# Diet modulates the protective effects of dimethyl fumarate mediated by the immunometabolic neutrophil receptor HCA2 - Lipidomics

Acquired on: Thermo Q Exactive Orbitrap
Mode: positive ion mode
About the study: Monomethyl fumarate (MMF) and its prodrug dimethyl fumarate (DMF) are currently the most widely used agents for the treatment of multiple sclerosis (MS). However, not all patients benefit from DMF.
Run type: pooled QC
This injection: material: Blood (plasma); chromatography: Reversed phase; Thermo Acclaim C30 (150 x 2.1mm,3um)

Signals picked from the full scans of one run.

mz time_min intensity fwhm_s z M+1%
870.727 18.02 3.0e5 34 - -
893.664 18.02 2.2e5 17 1 50
737.577 18.02 2.0e5 11 1 50
887.675 18.02 1.9e5 14 1 43
788.677 18.05 4.4e6 10 1 55
917.721 18.05 1.6e6 21 1 61
891.705 18.05 1.0e6 13 1 63
912.766 18.05 9.6e5 22 1 62
657.580 18.05 8.7e5 10 1 47
599.504 18.05 5.3e5 11 1 46
491.410 18.05 3.4e5 10 1 39
817.607 18.05 3.2e5 6 - -
862.710 18.05 2.4e5 10 1 70
771.650 18.05 2.2e5 10 1 51
888.710 18.05 2.0e5 17 1 76
978.793 18.05 1.7e5 11 1 51
793.632 18.08 4.7e6 10 1 53
846.695 18.08 8.2e5 21 1 51
886.750 18.08 6.9e5 11 1 58
721.578 18.08 5.6e5 10 1 53
699.596 18.08 5.5e5 12 1 48
809.608 18.08 5.1e5 10 - -
837.655 18.08 4.1e5 10 1 52
711.569 18.11 1.2e6 18 1 53
843.734 18.11 4.1e5 18 1 54
703.586 18.13 2.7e6 10 1 47
698.630 18.13 1.6e6 10 1 48
481.425 18.13 4.0e5 10 1 35
719.560 18.13 2.1e5 10 1 48
872.711 18.16 1.3e6 21 1 56
724.646 18.16 8.1e5 10 1 49
507.441 18.16 2.1e5 9 1 36
817.633 18.19 2.8e6 10 1 55
812.678 18.19 2.4e6 10 1 59
1068.351 18.19 1.3e6 9 1 107
729.601 18.19 1.1e6 10 1 50
833.607 18.19 3.6e5 10 1 69
945.695 18.22 2.1e6 11 1 68
940.742 18.22 2.1e6 11 1 70
920.740 18.22 7.9e5 16 - -
843.648 18.22 3.9e5 14 1 56
838.693 18.22 3.8e5 16 1 52
961.669 18.22 3.4e5 11 1 82
1014.789 18.22 2.7e5 14 1 73
566.889 18.22 1.7e5 98 - -
990.753 18.26 9.6e5 11 1 75
995.711 18.26 9.4e5 13 1 69
893.721 18.26 9.1e5 16 1 57
888.765 18.26 7.7e5 16 1 56
1202.336 18.26 5.0e5 11 1 117
919.680 18.26 3.8e5 12 1 68
914.725 18.26 3.4e5 14 1 68
1036.769 18.26 2.0e5 14 1 60
1011.685 18.26 1.8e5 11 1 79
1040.768 18.28 4.9e5 9 1 68
1045.726 18.28 4.6e5 9 1 73
674.642 18.32 2.6e6 9 1 52
652.660 18.32 2.0e6 9 1 43
934.750 18.32 7.7e5 11 1 63
939.705 18.32 7.4e5 11 - -
890.779 18.34 4.6e5 23 1 68
846.731 18.34 4.2e5 11 1 62
634.650 18.34 4.1e5 9 1 47
622.650 18.34 3.6e5 9 1 40
867.705 18.34 3.2e5 16 1 55
1469.265 18.34 2.6e5 7 1 108
750.661 18.34 2.5e5 14 1 48
648.892 18.34 1.7e5 50 - -
806.739 18.34 1.6e5 7 1 56
833.583 18.37 2.4e6 8 1 59
864.708 18.37 2.1e6 11 1 62
869.663 18.37 1.8e6 13 1 64
854.676 18.37 1.2e6 8 1 69
1612.232 18.37 1.2e6 8 1 119
869.721 18.37 5.8e5 34 - -
840.684 18.37 4.5e5 7 1 69
853.681 18.37 4.4e5 8 - -
713.550 18.37 4.2e5 8 1 49
777.618 18.37 3.9e5 8 1 55
645.487 18.37 3.1e5 8 1 53
885.637 18.37 2.4e5 13 1 65
603.440 18.37 2.4e5 8 1 47
671.503 18.37 2.4e5 8 1 49
755.616 18.37 2.2e5 18 1 53
659.503 18.37 1.9e5 8 - -
763.603 18.37 1.9e5 8 1 59
535.378 18.37 1.8e5 8 - -
577.425 18.37 1.7e5 8 - -
856.749 18.40 2.3e5 21 - -
498.901 18.40 1.8e5 54 - -
941.805 18.43 2.9e5 14 1 77
967.818 18.46 5.5e5 24 1 68
1034.752 18.46 2.1e5 9 1 71
1016.806 18.46 1.7e5 21 - -
686.642 18.49 1.8e6 11 1 46
646.649 18.49 7.4e5 12 1 61
687.569 18.49 6.7e5 15 1 46
990.789 18.49 4.2e5 12 1 78
809.608 18.49 3.6e5 7 - -
664.660 18.49 3.6e5 12 1 49
908.734 18.49 3.1e5 11 1 50
913.691 18.49 2.6e5 9 1 58
793.631 18.52 3.3e6 10 1 51
788.675 18.52 2.9e6 16 1 53
987.683 18.52 1.4e6 9 1 71
1012.769 18.52 2.8e5 11 1 70
702.863 18.52 1.6e5 55 - -
971.709 18.54 8.9e6 9 1 69
921.693 18.54 2.7e6 21 1 64
895.677 18.54 2.5e6 10 1 62
937.668 18.54 3.6e5 21 1 61
911.652 18.54 2.9e5 6 - -
1016.767 18.58 2.4e6 11 1 79
1021.724 18.58 1.2e6 15 1 73
1666.315 18.58 6.7e5 9 1 100
933.905 18.58 5.8e5 10 1 60
890.722 18.60 4.6e6 11 1 59
1428.182 18.60 2.4e6 9 1 108
910.746 18.60 9.4e5 12 1 70
854.742 18.60 8.6e5 9 1 78
881.758 18.60 5.8e5 22 - -
894.724 18.60 5.5e5 8 - -
1616.302 18.60 5.0e5 13 1 119
733.573 18.65 7.2e6 16 1 51
759.588 18.65 6.7e6 11 1 48
1459.284 18.65 6.4e6 9 1 94
493.424 18.65 6.1e6 11 1 38
916.738 18.65 5.3e6 17 1 77
785.586 18.65 3.0e6 12 - -
1454.196 18.65 2.2e6 11 1 83
811.600 18.65 1.7e6 11 1 62
914.779 18.65 1.6e6 13 1 70
1143.365 18.65 1.4e6 10 1 79
754.663 18.65 1.3e6 16 1 64
1142.367 18.65 1.2e6 10 - -
721.634 18.65 1.2e6 9 1 63
753.669 18.65 1.2e6 16 - -
888.764 18.65 1.2e6 18 1 64
780.680 18.65 1.1e6 14 1 55
1480.206 18.65 9.9e5 11 1 88
921.561 18.65 9.2e5 11 1 61
787.601 18.65 8.8e5 24 - -
947.577 18.65 7.8e5 11 - -
775.557 18.65 6.5e5 14 - -
1015.564 18.65 6.4e5 11 - -
828.592 18.65 4.8e5 14 - -
1506.215 18.65 4.8e5 12 1 99
768.701 18.65 4.8e5 9 - -
1057.535 18.65 4.8e5 11 - -
726.658 18.65 4.4e5 11 - -
1003.565 18.65 3.8e5 11 - -
857.758 18.65 3.1e5 14 - -
353.048 18.65 2.8e5 11 - -
840.705 18.70 7.4e6 12 1 63
549.487 18.70 3.6e6 12 1 43
845.661 18.70 2.3e6 14 1 54
989.549 18.70 1.1e6 13 1 49
779.686 18.70 1.0e6 11 - -
853.576 18.70 8.6e5 11 1 44
1276.350 18.70 8.5e5 6 1 108
1540.267 18.70 8.4e5 12 1 86
717.546 18.70 7.5e5 11 - -
802.574 18.70 7.4e5 11 - -
892.791 18.70 5.8e5 14 - -
1566.285 18.70 5.5e5 14 - -
918.808 18.70 4.9e5 26 1 88
813.684 18.70 3.1e5 14 - -
979.521 18.70 2.5e5 11 - -
523.471 18.74 4.5e6 9 - -
897.749 18.74 1.3e6 22 1 46
1592.301 18.74 1.1e6 16 1 102
465.392 18.74 9.3e5 11 - -
1618.311 18.74 7.5e5 16 1 92
871.734 18.74 6.6e5 16 1 46
411.346 18.74 5.2e5 9 - -
924.768 18.74 4.7e5 16 - -
960.762 18.74 4.2e5 16 1 62
685.551 18.74 3.1e5 19 - -
1490.255 18.76 4.5e6 9 1 114
577.518 18.76 7.6e5 19 1 41
597.486 18.76 5.6e5 12 1 43
884.733 18.76 5.5e5 19 - -
923.763 18.76 4.8e5 31 - -
1485.298 18.76 4.8e5 11 - -
889.688 18.76 3.3e5 10 - -
547.471 18.81 6.3e6 12 1 36
785.604 18.81 2.5e6 8 1 72
1516.271 18.81 2.4e6 10 1 105
1642.318 18.81 9.7e5 8 1 98
1669.335 18.81 6.0e5 10 1 85
806.696 18.81 5.8e5 10 1 45
837.616 18.81 4.9e5 8 1 58
973.593 18.81 2.6e5 7 - -
963.682 18.84 2.1e6 15 1 70
814.690 18.84 1.9e6 12 1 68
601.518 18.84 1.3e6 12 1 36
1694.347 18.84 1.2e6 8 1 109
819.645 18.84 1.2e6 11 1 51
1542.285 18.84 8.7e5 12 1 97
636.664 18.84 8.5e5 11 - -
1034.790 18.84 6.6e5 8 1 71
647.501 18.84 5.7e5 8 - -
984.775 18.84 5.1e5 13 1 70
1721.365 18.84 4.2e5 10 - -
1873.430 18.84 3.5e5 8 - -
593.585 18.84 3.1e5 8 - -
1771.380 18.84 3.0e5 8 - -
805.701 18.84 2.7e5 11 - -
1065.710 18.84 2.3e5 8 - -
795.645 18.87 9.5e6 13 1 53
1013.697 18.87 2.7e6 8 1 63
633.578 18.87 1.2e6 14 1 42
575.502 18.87 1.1e6 17 1 41
491.408 18.87 8.9e5 8 1 28
659.593 18.87 7.5e5 17 1 55
811.623 18.87 6.5e5 10 1 58
904.737 18.87 3.6e5 10 - -
909.693 18.87 2.4e5 20 1 86
1156.886 18.87 2.3e5 29 1 89
983.780 18.87 2.1e5 14 - -
654.638 18.87 2.0e5 11 - -
832.712 18.87 1.9e5 28 1 53
686.555 18.90 1.6e5 10 - -
1568.303 18.94 1.1e6 8 1 107
895.739 18.94 1.0e6 15 1 51
1595.321 18.94 7.5e5 8 1 41
1746.377 18.94 6.9e5 14 1 110
1796.393 18.94 4.5e5 8 1 125
1671.350 18.94 3.0e5 20 - -
519.440 18.97 5.8e6 18 1 37
837.635 18.97 4.4e6 10 1 49
599.502 18.97 4.1e6 8 1 41
1620.335 18.97 3.0e6 8 1 103
799.680 18.97 2.6e6 10 1 56
858.728 18.97 1.3e6 12 1 53
1697.368 18.97 6.5e5 10 1 61
889.650 18.97 6.0e5 10 1 40
857.732 18.97 4.5e5 12 - -
700.657 18.97 3.4e5 12 1 59
660.664 18.97 2.4e5 12 - -
661.667 18.97 2.3e5 10 - -
648.891 18.97 1.8e5 33 - -
936.764 19.01 8.2e5 14 1 60
711.568 19.01 7.7e5 10 1 55
941.721 19.01 6.0e5 14 - -
864.763 19.01 2.5e5 21 1 68
444.928 19.01 2.3e5 42 - -
1042.812 19.04 1.8e5 13 - -
1216.386 19.07 6.5e5 13 1 104
1350.371 19.07 6.5e5 8 1 126
887.651 19.07 3.5e5 23 1 63
545.456 19.07 2.5e5 34 - -
580.903 19.07 2.3e5 38 - -
1106.872 19.07 2.3e5 21 1 65
675.589 19.07 2.0e5 15 - -
859.678 19.07 1.9e5 24 1 58
866.722 19.10 5.3e6 28 1 62
871.677 19.10 3.5e6 25 1 61
726.659 19.10 3.2e6 11 1 53
845.661 19.10 3.2e6 11 1 64
731.615 19.10 2.9e6 11 1 54
752.675 19.10 2.2e6 11 1 52
757.630 19.10 1.9e6 11 1 47
1772.396 19.10 6.2e5 11 1 119
1722.378 19.10 5.1e5 9 1 111
935.708 19.10 4.2e5 18 1 71
854.722 19.10 3.7e5 15 1 52
865.688 19.10 3.4e5 13 - -
535.471 19.10 3.4e5 11 - -
481.424 19.10 3.3e5 11 - -
861.635 19.10 2.9e5 9 - -
689.584 19.10 2.9e5 13 1 57
430.913 19.10 2.2e5 40 - -
905.741 19.10 2.1e5 25 - -
989.697 19.14 5.7e6 12 1 70
840.706 19.14 5.0e6 11 1 59
1874.442 19.14 1.8e6 12 1 126
1010.791 19.14 1.6e6 12 1 58
1924.457 19.14 1.2e6 9 1 124
735.568 19.14 9.1e5 16 1 41
1023.739 19.14 8.9e5 12 1 81
901.727 19.14 8.5e5 12 - -
960.775 19.14 8.1e5 19 1 71
922.762 19.14 8.1e5 23 - -
916.794 19.14 8.0e5 47 1 53
1009.794 19.14 7.3e5 9 - -
509.455 19.14 7.1e5 11 1 33
930.753 19.14 7.1e5 15 1 68
730.612 19.14 5.8e5 19 - -
1041.713 19.14 5.5e5 12 1 88
1132.886 19.14 5.2e5 19 1 63
621.487 19.14 4.1e5 23 1 61
1044.794 19.14 3.2e5 12 1 76
1848.423 19.14 3.2e5 14 1 123
1177.687 19.14 3.2e5 9 1 81
1823.411 19.14 2.4e5 13 - -
1127.671 19.14 2.4e5 16 1 72
1632.335 19.14 2.3e5 9 - -
507.440 19.14 1.9e5 15 - -
1263.645 19.14 1.8e5 12 - -
1313.659 19.14 1.7e5 14 - -
1018.781 19.19 1.5e6 12 1 74
1798.409 19.19 4.2e5 16 1 134
863.651 19.19 3.6e5 25 - -
1049.754 19.19 2.9e5 12 1 69
1824.424 19.22 9.0e5 16 1 140
913.668 19.22 7.9e5 11 1 64
687.567 19.22 3.0e5 11 - -
897.693 19.27 7.6e6 29 1 62
893.742 19.27 7.5e6 16 - -
939.682 19.27 3.1e6 18 1 67
889.667 19.27 1.1e6 11 1 57
917.722 19.27 7.8e5 11 - -
783.646 19.27 7.7e5 16 1 54
809.661 19.27 5.1e5 11 1 47
959.781 19.27 4.5e5 22 - -
912.764 19.30 1.2e6 12 1 60
778.690 19.30 1.0e6 23 1 63
804.706 19.30 6.7e5 27 1 69
886.748 19.30 6.1e5 23 1 51
891.705 19.30 4.7e5 15 - -
685.551 19.30 3.2e5 16 - -
572.474 19.30 2.5e5 22 - -
915.683 19.33 4.4e6 8 1 59
1800.426 19.33 2.4e6 10 1 119
885.693 19.33 4.8e5 15 - -
1020.799 19.36 6.5e6 11 1 74
597.486 19.36 5.7e6 11 1 41
599.502 19.36 5.3e6 11 - -
877.727 19.36 4.4e6 16 1 51
1776.424 19.36 3.5e6 10 1 105
1025.754 19.36 2.4e6 13 1 66
936.775 19.36 1.6e6 15 1 58
898.765 19.36 1.6e6 20 - -
1850.442 19.36 1.5e6 8 1 135
880.738 19.36 1.2e6 13 1 49
1779.435 19.36 1.1e6 8 - -
890.781 19.36 1.0e6 16 1 53
935.779 19.36 8.9e5 8 - -
969.830 19.36 6.1e5 13 1 68
1796.474 19.36 5.2e5 8 - -
1103.671 19.36 5.1e5 16 - -
835.676 19.36 3.4e5 8 - -
864.656 19.36 1.9e5 23 - -
1826.441 19.39 8.7e6 9 1 119
986.789 19.39 5.5e6 9 1 55
847.677 19.39 5.3e6 30 1 51
1871.501 19.39 3.2e6 9 1 124
647.502 19.39 2.9e6 11 1 52
1017.711 19.39 2.8e6 11 1 66
985.793 19.39 2.5e6 9 - -
1821.486 19.39 2.0e6 9 1 157
1775.414 19.39 1.6e6 20 - -
1153.684 19.39 1.3e6 11 1 102
1830.455 19.39 1.2e6 8 - -
1426.384 19.39 1.1e6 14 1 79
1748.391 19.39 1.1e6 14 1 129
882.776 19.39 9.0e5 9 - -
1926.468 19.39 9.0e5 11 - -
830.722 19.39 8.9e5 31 - -
956.766 19.39 8.5e5 16 1 81
1292.401 19.39 8.4e5 12 - -
883.778 19.39 8.3e5 6 - -
1221.670 19.39 8.0e5 9 - -
1903.476 19.39 5.5e5 9 - -
974.806 19.39 4.4e5 16 - -
929.749 19.43 1.5e6 9 - -
1007.681 19.43 5.0e5 9 1 94
888.731 19.43 4.5e5 9 - -
716.877 19.43 3.0e5 59 - -
999.739 19.48 8.8e6 16 1 73
1698.379 19.48 8.8e6 11 1 114
1693.424 19.48 2.1e6 8 1 128
1015.713 19.48 6.9e5 16 1 91
982.783 19.48 4.1e5 16 - -
595.471 19.48 3.7e5 20 - -
872.750 19.48 3.1e5 20 - -
1517.354 19.52 7.4e6 7 - -
1672.363 19.52 6.9e6 10 1 107
1622.348 19.52 6.9e6 12 1 113
787.619 19.52 4.7e6 10 1 59
1596.331 19.52 2.8e6 12 1 89
1524.315 19.52 1.8e6 7 - -
749.665 19.52 1.7e6 7 - -
808.711 19.52 1.4e6 10 - -
1723.385 19.52 1.0e6 8 1 161
852.715 19.52 9.8e5 10 - -
938.779 19.52 7.9e5 23 - -
1647.350 19.52 6.7e5 12 - -
256.299 19.52 4.2e5 104 - -
493.424 19.56 8.1e6 12 1 37
439.377 19.56 5.1e6 12 1 34
761.604 19.56 4.5e6 9 1 44
577.518 19.56 3.0e6 12 1 44
1618.395 19.56 1.9e6 9 1 81
369.350 19.56 1.6e6 12 - -
782.696 19.56 1.1e6 9 - -
1648.363 19.60 8.4e6 15 1 117
856.737 19.60 3.9e6 17 1 63
1541.363 19.60 3.7e6 12 1 119
